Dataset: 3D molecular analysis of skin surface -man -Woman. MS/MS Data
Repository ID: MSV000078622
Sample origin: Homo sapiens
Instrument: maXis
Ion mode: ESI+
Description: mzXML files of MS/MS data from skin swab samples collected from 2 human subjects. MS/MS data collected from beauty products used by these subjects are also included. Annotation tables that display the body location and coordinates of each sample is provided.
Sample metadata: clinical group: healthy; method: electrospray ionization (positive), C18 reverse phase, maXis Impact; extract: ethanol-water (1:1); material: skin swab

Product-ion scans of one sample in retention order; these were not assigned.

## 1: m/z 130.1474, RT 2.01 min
strong (>30%): 113.965 114.099 114.968

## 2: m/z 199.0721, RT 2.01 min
strong (>30%): 137.097 141.959 156.967 157.995 168.065 180.226 181.044 183.107 187.125 197.074 197.124
medium (5-30%): 197.105

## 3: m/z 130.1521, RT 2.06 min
strong (>30%): 93.476

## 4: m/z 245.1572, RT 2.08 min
strong (>30%): 111.031 132.099 134.124 185.048 187.087 204.977 209.121 210.964 216.062 216.135 216.990 224.012 227.124 228.187 229.077 243.230

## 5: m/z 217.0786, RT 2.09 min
strong (>30%): 132.099 135.114 141.097 144.087 145.087 147.001 147.067 151.117 174.059 177.007 183.099 184.103 185.983 190.104 199.129 201.092 201.115 212.134

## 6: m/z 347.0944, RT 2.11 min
strong (>30%): 154.061 185.082
medium (5-30%): 103.064 114.925 150.001 153.057 160.136 169.943 170.059 187.114 188.079 193.054 200.134 201.863 241.084 254.037 254.082 328.231

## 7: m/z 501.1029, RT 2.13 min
strong (>30%): 125.999 127.036 165.976 204.923 215.051 221.958 269.009 298.133 299.149 300.150 312.058 335.927 351.374 352.673 363.065 412.015 441.310 457.234

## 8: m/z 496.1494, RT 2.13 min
strong (>30%): 109.998 115.032 185.062 185.083 197.074 227.095 249.101 269.104 281.108 297.237 299.189 308.151 311.120 317.119 347.132 351.214 406.968 479.165

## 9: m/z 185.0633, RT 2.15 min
strong (>30%): 96.960 97.066 109.102 110.042 112.015 113.967 119.089 125.062 126.066 137.097 141.097 141.962 153.056 165.094 183.103
medium (5-30%): 127.009 154.060 183.064

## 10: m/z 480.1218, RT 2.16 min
strong (>30%): 89.968 97.035 106.080 115.034 132.990 139.036 163.049 167.073 185.087 198.008 209.079 227.090 267.164 281.102 283.158 384.105 387.224 404.103

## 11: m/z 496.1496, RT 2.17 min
strong (>30%): 170.063 185.084 281.103
medium (5-30%): 84.899 119.058 122.041 127.043 140.052 154.062 155.043 184.061 197.088 209.082 227.118 322.234 347.130 441.824 480.238

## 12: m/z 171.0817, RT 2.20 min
strong (>30%): 110.974 163.000 169.050
medium (5-30%): 109.108 144.182 153.959
